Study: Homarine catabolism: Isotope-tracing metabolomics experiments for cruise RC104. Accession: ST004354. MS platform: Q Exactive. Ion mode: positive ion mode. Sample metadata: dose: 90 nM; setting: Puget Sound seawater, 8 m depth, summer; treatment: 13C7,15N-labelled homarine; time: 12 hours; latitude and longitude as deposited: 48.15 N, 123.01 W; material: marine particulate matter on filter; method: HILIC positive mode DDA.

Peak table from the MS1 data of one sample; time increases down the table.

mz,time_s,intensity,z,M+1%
211.144,144,3.4e4,-,-
201.076,144,3.1e4,-,-
436.269,144,3.1e4,-,-
184.133,144,2.5e4,-,-
354.175,144,2.5e4,-,-
218.102,144,2.4e4,-,-
166.086,144,2.3e4,-,-
172.097,144,2.2e4,-,-
272.170,144,2.1e4,-,-
152.071,144,2.0e4,-,-
306.154,144,2.0e4,-,-
125.071,144,2.0e4,-,-
258.170,144,1.9e4,-,-
83.050,144,1.8e4,-,-
328.160,144,1.8e4,-,-
229.155,144,1.6e4,-,-
137.071,144,1.5e4,-,-
274.128,144,1.5e4,-,-
243.170,144,1.5e4,-,-
428.264,144,1.4e4,-,-
228.123,144,1.4e4,-,-
384.238,144,1.4e4,-,-
218.139,144,1.4e4,-,-
230.138,144,1.3e4,-,-
148.097,144,1.3e4,-,-
260.186,144,1.3e4,-,-
158.081,144,1.3e4,-,-
105.070,144,1.3e4,-,-
160.097,144,1.3e4,-,-
184.097,144,1.3e4,-,-
198.112,144,1.2e4,-,-
112.076,144,1.2e4,-,-
120.081,144,1.2e4,-,-
146.117,144,1.2e4,-,-
216.123,144,1.1e4,-,-
216.095,144,1.1e4,-,-
185.081,144,1.1e4,-,-
247.165,144,1.1e4,-,-
288.180,144,1.1e4,-,-
139.075,144,1.1e4,-,-
276.180,144,1.1e4,-,-
400.233,144,1.0e4,-,-
109.076,144,9.4e3,-,-
209.165,144,8.9e3,-,-
426.248,144,8.6e3,-,-
157.097,144,7.8e3,-,-
126.055,145,3.3e4,-,-
156.102,145,2.6e4,-,-
219.123,145,2.1e4,-,-
129.102,145,1.8e4,-,-
254.160,145,1.3e4,-,-
186.112,145,1.3e4,-,-
301.104,145,1.3e4,-,-
162.112,145,1.2e4,-,-
128.107,145,1.2e4,-,-
307.138,145,1.1e4,-,-
86.097,145,9.5e3,-,-
316.284,145,8.9e3,-,-
68.050,145,8.3e3,-,-
180.044,147,2.9e4,-,-
156.991,147,2.4e4,-,-
408.222,147,1.7e4,-,-
154.086,147,1.6e4,-,-
191.111,147,1.4e4,-,-
380.191,147,1.3e4,-,-
166.050,147,1.1e4,-,-
110.072,147,1.1e4,-,-
237.133,147,9.4e3,-,-
166.046,148,2.6e4,-,-
144.102,148,1.4e4,-,-
142.086,148,1.2e4,-,-
233.186,150,2.1e4,-,-
170.117,151,2.9e4,-,-
122.006,151,2.7e4,-,-
142.052,151,1.3e4,-,-
111.039,151,1.2e4,-,-
270.155,151,9.5e3,-,-
213.094,151,8.5e3,-,-
124.112,151,6.8e3,-,-
124.041,153,3.8e4,-,-
186.944,153,2.3e4,-,-
120.972,153,2.1e4,-,-
188.128,153,2.1e4,-,-
292.139,153,1.6e4,-,-
143.048,153,1.4e4,-,-
212.033,153,1.1e4,-,-
207.059,153,1.1e4,-,-
196.080,153,7.3e3,-,-
256.059,154,1.3e4,-,-
298.096,154,1.1e4,-,-
226.210,154,9.2e3,-,-
318.112,154,9.1e3,-,-
147.984,154,7.6e3,-,-
202.918,154,7.2e3,-,-
168.946,155,1.3e4,-,-
275.091,155,1.1e4,-,-
87.045,155,9.6e3,-,-
137.984,155,9.2e3,-,-
206.025,155,7.8e3,-,-
188.027,155,7.3e3,-,-
163.033,158,9.9e3,-,-
220.169,158,9.7e3,-,-
225.160,158,8.6e3,-,-
235.913,158,7.1e3,-,-
89.071,161,2.0e4,-,-
139.086,161,1.5e4,-,-
210.133,163,2.4e4,-,-
234.918,163,8.2e3,-,-
175.096,164,2.9e4,-,-
228.144,166,1.5e4,-,-
192.123,166,8.1e3,-,-
140.070,167,7.7e3,-,-
231.929,167,7.3e3,-,-
113.071,169,9.2e3,-,-
193.107,172,6.6e3,-,-
167.093,174,1.7e4,-,-
114.066,174,7.4e3,-,-
170.970,176,9.9e3,-,-
148.097,180,1.3e4,-,-
215.089,182,1.2e4,-,-
213.094,182,6.6e3,-,-
237.196,183,7.4e3,-,-
166.097,185,6.5e3,-,-
149.117,186,7.2e3,-,-
148.097,188,1.5e4,-,-
257.222,188,6.9e3,-,-
108.068,189,7.8e3,-,-
153.102,189,6.8e3,-,-
162.112,191,1.0e4,-,-
80.948,191,8.8e3,-,-
208.083,191,7.6e3,-,-
347.305,194,6.6e3,-,-
163.075,195,7.0e3,-,-
166.061,197,7.6e3,-,-
121.089,198,8.0e3,-,-
213.094,200,7.3e3,-,-
87.056,201,1.7e4,-,-
140.082,204,6.5e3,-,-
246.036,207,1.4e4,-,-
155.034,207,1.2e4,-,-
94.547,207,1.0e4,-,-
112.095,208,6.7e3,-,-
134.081,210,1.1e4,-,-
139.073,210,9.8e3,-,-
213.094,210,7.7e3,-,-
142.097,211,3.1e4,-,-
82.066,211,2.4e4,-,-
306.181,211,8.0e3,-,-
160.901,211,7.5e3,-,-
334.310,213,8.1e3,-,-
168.069,216,6.8e3,-,-
270.154,217,8.4e3,-,-
111.056,219,2.6e4,-,-
188.128,220,1.9e4,-,-
148.034,220,7.0e3,-,-
151.116,222,1.5e4,-,-
233.186,222,1.3e4,-,-
141.066,223,9.2e3,-,-
156.138,225,6.6e3,-,-
148.097,228,1.1e4,-,-
240.144,229,9.6e3,-,-
372.249,229,8.4e3,-,-
93.022,231,8.5e3,-,-
131.043,231,7.3e3,-,-
223.117,232,2.2e4,-,-
205.107,232,1.3e4,-,-
128.071,234,1.5e4,-,-
147.959,234,1.2e4,-,-
106.972,234,9.3e3,-,-
213.093,235,7.0e3,-,-
145.097,236,1.9e4,-,-
98.060,239,8.0e3,-,-
610.183,241,7.5e3,-,-
125.038,242,2.4e4,-,-
125.043,242,1.1e4,-,-
189.123,244,1.3e4,-,-
118.123,247,2.5e4,-,-
176.092,247,9.6e3,-,-
225.196,247,7.2e3,-,-
206.067,248,7.3e3,-,-
188.027,248,6.8e3,-,-
213.160,253,7.2e3,-,-
84.058,256,3.2e4,-,-
219.134,256,7.8e3,-,-
294.206,256,6.8e3,-,-
171.138,256,6.8e3,-,-
127.032,257,2.6e4,-,-
155.067,259,1.2e4,-,-
194.067,262,1.0e4,-,-
242.158,264,7.5e3,-,-
94.547,267,1.3e4,-,-
321.165,269,7.2e3,-,-
226.128,270,3.3e4,-,-
276.108,270,1.4e4,-,-
154.053,272,3.3e4,-,-
144.138,273,3.9e4,-,-
213.094,273,7.8e3,-,-
199.111,273,7.1e3,-,-
141.088,275,2.2e4,-,-
192.077,275,1.3e4,-,-
316.188,275,1.1e4,-,-
125.090,279,7.5e3,-,-
254.161,281,2.9e4,-,-
400.887,281,1.1e4,-,-
115.087,282,3.2e4,-,-
112.062,282,1.8e4,-,-
137.068,282,1.1e4,-,-
146.081,282,7.4e3,-,-
84.058,284,3.1e4,-,-
209.102,289,2.3e4,-,-
83.056,289,1.5e4,-,-
129.139,289,9.1e3,-,-
258.170,289,8.5e3,-,-
271.114,291,6.6e3,-,-
272.111,292,1.1e4,-,-
278.211,292,9.1e3,-,-
273.114,292,8.8e3,-,-
209.103,294,1.1e4,-,-
273.108,294,1.0e4,-,-
232.154,294,9.3e3,-,-
371.363,294,7.7e3,-,-
174.185,294,7.6e3,-,-
213.094,294,6.5e3,-,-
120.102,295,1.2e4,-,-
188.027,295,7.4e3,-,-
179.064,297,7.0e3,-,-
270.104,298,2.5e4,-,-
271.107,298,1.7e4,-,-
274.111,301,8.9e3,-,-
232.937,301,7.1e3,-,-
271.101,303,1.9e4,-,-
171.076,303,6.7e3,-,-
272.105,304,1.5e4,-,-
128.107,304,8.4e3,-,-
121.089,306,7.5e3,-,-
94.547,307,1.3e4,-,-
335.028,307,7.1e3,-,-
139.065,309,2.4e4,-,-
139.053,309,1.1e4,-,-
408.222,309,6.6e3,-,-
131.043,310,1.7e4,-,-
140.056,310,1.5e4,-,-
192.944,312,3.5e4,-,-
209.052,312,2.6e4,-,-
140.062,312,2.5e4,-,-
83.056,312,1.7e4,-,-
141.066,312,1.4e4,-,-
198.079,313,1.6e4,-,-
141.059,313,1.2e4,-,-
154.118,313,1.1e4,-,-
146.064,313,1.1e4,-,-
119.035,313,9.0e3,-,-
190.050,313,7.9e3,-,-
138.068,314,1.4e4,-,-
140.069,314,7.1e3,-,-
148.097,314,6.8e3,-,-
300.997,316,1.7e4,-,-
362.899,316,1.0e4,-,-
225.029,316,9.8e3,-,-
168.025,317,1.6e4,-,-
216.020,323,1.1e4,-,-
116.107,325,1.8e4,-,-
385.975,325,7.3e3,-,-
259.165,326,1.6e4,-,-
208.918,326,1.4e4,-,-
293.895,328,1.5e4,-,-
316.284,328,7.3e3,-,-
520.355,329,2.4e4,-,-
277.922,329,2.1e4,-,-
83.066,329,1.9e4,-,-
160.097,329,1.2e4,-,-
84.058,331,3.3e4,-,-
184.003,331,6.5e3,-,-
114.066,334,3.2e4,-,-
228.123,334,6.7e3,-,-
302.305,335,6.8e3,-,-
143.081,336,8.7e3,-,-
213.138,336,7.1e3,-,-
123.941,338,2.9e4,-,-
116.126,338,9.1e3,-,-
217.107,338,7.2e3,-,-
222.149,338,6.6e3,-,-
199.111,339,2.4e4,-,-
196.082,339,1.2e4,-,-
489.009,339,7.9e3,-,-
93.034,341,7.4e3,-,-
230.059,341,7.4e3,-,-
145.985,342,1.6e4,-,-
151.012,342,9.6e3,-,-
162.099,342,6.9e3,-,-
148.133,344,9.7e3,-,-
213.094,344,7.9e3,-,-
156.138,344,6.6e3,-,-
60.058,345,9.7e3,-,-
211.169,345,7.3e3,-,-
404.032,346,1.4e4,-,-
312.229,346,1.2e4,-,-
212.074,346,9.5e3,-,-
95.050,346,8.9e3,-,-
231.929,346,8.0e3,-,-
399.394,346,7.9e3,-,-
268.154,348,6.7e3,-,-
438.378,348,6.5e3,-,-
176.035,349,2.1e4,-,-
171.080,349,9.5e3,-,-
427.108,350,1.1e4,-,-
215.089,350,1.0e4,-,-
344.299,350,9.1e3,-,-
420.331,352,8.4e3,-,-
209.165,352,8.1e3,-,-
183.160,352,7.2e3,-,-
148.993,353,3.9e4,-,-
195.123,353,2.0e4,-,-
112.095,353,9.8e3,-,-
521.358,353,9.0e3,-,-
231.251,353,7.3e3,-,-
229.191,353,7.2e3,-,-
288.253,353,7.0e3,-,-
128.082,353,6.9e3,-,-
428.275,355,1.6e4,-,-
358.233,355,1.2e4,-,-
158.117,355,9.9e3,-,-
324.073,355,9.8e3,-,-
318.300,355,9.6e3,-,-
60.058,355,9.5e3,-,-
96.064,355,8.5e3,-,-
126.066,356,1.5e4,-,-
213.094,356,1.1e4,-,-
258.279,356,9.8e3,-,-
171.138,356,8.6e3,-,-
396.394,356,7.8e3,-,-
319.054,357,3.0e4,-,-
296.045,357,1.0e4,-,-
229.199,357,9.8e3,-,-
181.170,357,8.1e3,-,-
153.051,359,1.1e4,-,-
146.096,359,9.0e3,-,-
304.284,359,7.3e3,-,-
242.222,360,2.9e4,-,-
215.089,360,1.6e4,-,-
399.357,360,1.3e4,-,-
216.096,360,1.3e4,-,-
197.128,360,1.1e4,-,-
306.181,360,1.0e4,-,-
199.169,360,9.7e3,-,-
79.042,360,7.1e3,-,-
384.358,361,2.9e4,-,-
355.368,361,1.7e4,-,-
135.102,361,1.6e4,-,-
371.326,361,1.3e4,-,-
189.104,361,1.1e4,-,-
137.969,361,9.6e3,-,-
247.165,361,7.5e3,-,-
141.074,363,2.0e4,-,-
189.098,363,1.6e4,-,-
138.084,363,1.5e4,-,-
196.004,363,1.5e4,-,-
187.126,363,1.2e4,-,-
708.510,363,1.1e4,-,-
217.158,363,1.0e4,-,-
232.963,363,1.0e4,-,-
427.389,363,8.3e3,-,-
103.956,363,8.1e3,-,-
96.045,364,2.4e4,-,-
176.143,364,1.7e4,-,-
146.239,364,1.4e4,-,-
330.263,364,8.2e3,-,-
145.910,365,2.0e4,-,-
99.076,365,2.0e4,-,-
313.175,365,1.7e4,-,-
100.086,367,3.9e4,-,-
147.080,367,3.8e4,-,-
119.060,367,3.8e4,-,-
102.059,367,3.6e4,-,-
138.475,367,2.8e4,-,-
84.048,367,2.4e4,-,-
226.180,367,2.3e4,-,-
147.082,367,2.0e4,-,-
94.547,367,1.8e4,-,-
202.122,367,1.8e4,-,-
224.164,367,1.8e4,-,-
144.621,367,1.6e4,-,-
147.959,367,1.6e4,-,-
140.011,367,1.4e4,-,-
124.071,367,1.4e4,-,-
134.117,367,1.3e4,-,-
493.327,367,1.2e4,-,-
124.095,367,1.2e4,-,-
275.175,367,1.2e4,-,-
156.113,367,1.1e4,-,-
86.080,367,1.1e4,-,-
185.165,367,9.8e3,-,-
88.113,367,9.7e3,-,-
100.075,368,2.4e4,-,-
160.037,368,2.2e4,-,-
220.169,368,1.7e4,-,-
93.058,368,1.3e4,-,-
236.073,368,1.0e4,-,-
420.331,368,1.0e4,-,-
219.080,368,9.3e3,-,-
